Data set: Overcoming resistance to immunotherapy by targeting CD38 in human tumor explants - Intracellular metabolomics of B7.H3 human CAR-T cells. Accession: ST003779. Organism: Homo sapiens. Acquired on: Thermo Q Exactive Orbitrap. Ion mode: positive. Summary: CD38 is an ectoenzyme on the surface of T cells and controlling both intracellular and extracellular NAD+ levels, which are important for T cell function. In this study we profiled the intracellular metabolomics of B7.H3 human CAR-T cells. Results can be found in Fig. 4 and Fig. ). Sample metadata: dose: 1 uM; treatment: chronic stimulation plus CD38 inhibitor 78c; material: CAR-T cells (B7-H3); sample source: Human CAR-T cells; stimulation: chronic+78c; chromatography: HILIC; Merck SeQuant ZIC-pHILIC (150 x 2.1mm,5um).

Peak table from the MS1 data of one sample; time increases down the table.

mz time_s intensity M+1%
356.856 1093 1.7e6 6
202.217 1093 1.7e6 14
146.926 1093 1.1e6 -
114.092 1093 9.1e5 -
462.821 1093 7.2e5 -
334.874 1093 4.6e5 -
502.814 1093 4.2e5 -
224.913 1093 3.6e5 -
418.857 1093 3.2e5 -
171.150 1093 2.4e5 -
202.181 1095 4.7e5 -
568.785 1095 4.0e5 -
440.839 1096 2.6e5 -
78.956 1098 1.2e6 -
158.154 1098 6.8e5 -
200.894 1099 3.6e5 -
250.051 1102 2.1e6 8
94.930 1102 4.7e5 -
266.866 1103 9.9e5 -
306.859 1104 8.8e5 -
372.830 1104 7.1e5 -
478.795 1104 3.8e5 -
176.876 1104 3.3e5 -
282.840 1104 2.6e5 -
412.823 1105 5.2e5 -
210.090 1105 3.6e5 -
322.833 1105 2.9e5 -
388.805 1105 2.4e5 -
123.041 1106 3.2e5 -
124.087 1109 1.8e6 -
114.092 1114 1.0e6 -
98.071 1117 8.5e5 -
97.992 1117 3.1e5 -
186.944 1117 2.4e5 -
146.165 1126 1.3e6 -
187.225 1126 1.1e6 -
144.982 1126 6.3e5 -
131.163 1126 2.9e5 -
155.107 1126 2.9e5 -
146.981 1126 2.8e5 -
228.196 1127 5.2e5 -
168.139 1127 4.9e5 -
146.154 1127 3.8e5 -
119.090 1127 2.7e5 -
128.107 1139 3.7e5 -
374.904 1142 4.4e5 -
83.061 1144 1.9e6 5
88.076 1144 1.5e6 4
74.097 1144 9.8e5 -
90.092 1144 2.4e5 -
168.946 1145 1.6e6 -
98.071 1145 3.9e5 -
318.900 1145 3.3e5 -
81.045 1145 3.2e5 -
142.123 1156 2.8e5 -
343.145 1157 6.4e5 28
170.118 1171 2.4e5 -
136.062 1172 2.6e5 -
187.144 1179 2.5e5 -
241.155 1180 3.0e5 -
375.938 1182 2.6e5 20
374.904 1189 7.3e5 17
213.099 1194 1.2e6 -
297.961 1194 3.1e5 -
172.117 1194 2.7e5 -
173.137 1194 2.4e5 -
143.040 1195 1.6e6 5
296.926 1195 4.5e5 -
109.101 1195 3.9e5 -
164.067 1196 4.4e5 -
114.092 1199 2.0e6 -
239.139 1199 1.6e6 -
104.071 1199 1.3e6 -
194.085 1199 8.4e5 -
214.091 1199 7.1e5 10
152.048 1199 6.3e5 -
190.108 1199 5.6e5 9
119.040 1199 5.5e5 -
351.938 1199 5.3e5 -
197.017 1199 5.0e5 -
198.001 1199 4.3e5 -
261.121 1199 4.2e5 13
194.118 1199 3.8e5 -
280.102 1199 3.2e5 -
273.961 1199 3.1e5 -
274.995 1199 2.6e5 -
284.197 1199 2.5e5 -
